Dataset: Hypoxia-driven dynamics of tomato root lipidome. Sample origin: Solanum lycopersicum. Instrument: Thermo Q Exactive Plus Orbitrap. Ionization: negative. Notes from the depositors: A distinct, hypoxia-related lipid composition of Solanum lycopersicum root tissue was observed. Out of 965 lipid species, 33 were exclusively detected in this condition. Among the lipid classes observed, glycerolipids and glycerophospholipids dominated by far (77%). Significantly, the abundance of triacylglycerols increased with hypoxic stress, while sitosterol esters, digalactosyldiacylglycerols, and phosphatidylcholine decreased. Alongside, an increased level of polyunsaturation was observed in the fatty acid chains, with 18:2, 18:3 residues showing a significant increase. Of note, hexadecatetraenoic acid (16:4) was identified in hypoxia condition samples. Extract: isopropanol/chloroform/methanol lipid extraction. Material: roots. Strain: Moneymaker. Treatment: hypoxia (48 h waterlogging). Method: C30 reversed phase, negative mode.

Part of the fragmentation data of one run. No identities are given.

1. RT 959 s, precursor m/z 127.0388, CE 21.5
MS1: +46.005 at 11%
         m/z    Abundance
      50.932           25
      50.998           23
      71.093          100
      83.048           55
     127.039           54

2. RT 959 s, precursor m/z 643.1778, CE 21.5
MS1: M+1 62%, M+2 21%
         m/z    Abundance
     100.932           15
     115.919           56
     158.974          100
     174.958            4
     436.229            4

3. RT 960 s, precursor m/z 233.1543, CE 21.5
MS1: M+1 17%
         m/z    Abundance
      83.049            2
      99.924            1
     159.065            2
     184.095            1
     188.941            2
     200.939            1
     201.940            1
     233.154          100

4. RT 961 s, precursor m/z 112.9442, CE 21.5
         m/z    Abundance
      68.994          100

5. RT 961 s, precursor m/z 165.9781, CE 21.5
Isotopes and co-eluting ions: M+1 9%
         m/z    Abundance
     116.927            3
     165.978          100

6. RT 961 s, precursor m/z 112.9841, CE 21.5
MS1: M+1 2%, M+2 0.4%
         m/z    Abundance
      68.994          100
     112.984           11

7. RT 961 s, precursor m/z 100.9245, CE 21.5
         m/z    Abundance
      83.930            1
     100.925          100

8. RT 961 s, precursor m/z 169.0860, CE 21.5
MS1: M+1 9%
         m/z    Abundance
      71.049            8
      97.064            6
     125.059            9
     125.096          100
     126.099            4
     169.086           42

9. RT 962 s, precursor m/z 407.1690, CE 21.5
         m/z    Abundance
      71.200           19
      71.203           13
      71.207            8
      82.493            6
      92.802            6
     112.984          100
     114.676            6
     125.298            6
     128.442            6
     253.526            6
     334.660            6

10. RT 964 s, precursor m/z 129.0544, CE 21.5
         m/z    Abundance
      85.028          100
      99.102           20
      99.924           41
     101.023           37
     129.054           31

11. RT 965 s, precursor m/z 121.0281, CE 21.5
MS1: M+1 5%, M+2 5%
         m/z    Abundance
      56.087            2
      69.055           28
      69.060           25
      94.028            7
     121.028          100

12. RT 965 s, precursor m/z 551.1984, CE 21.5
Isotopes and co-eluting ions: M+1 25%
         m/z    Abundance
      68.994            8
     112.984          100
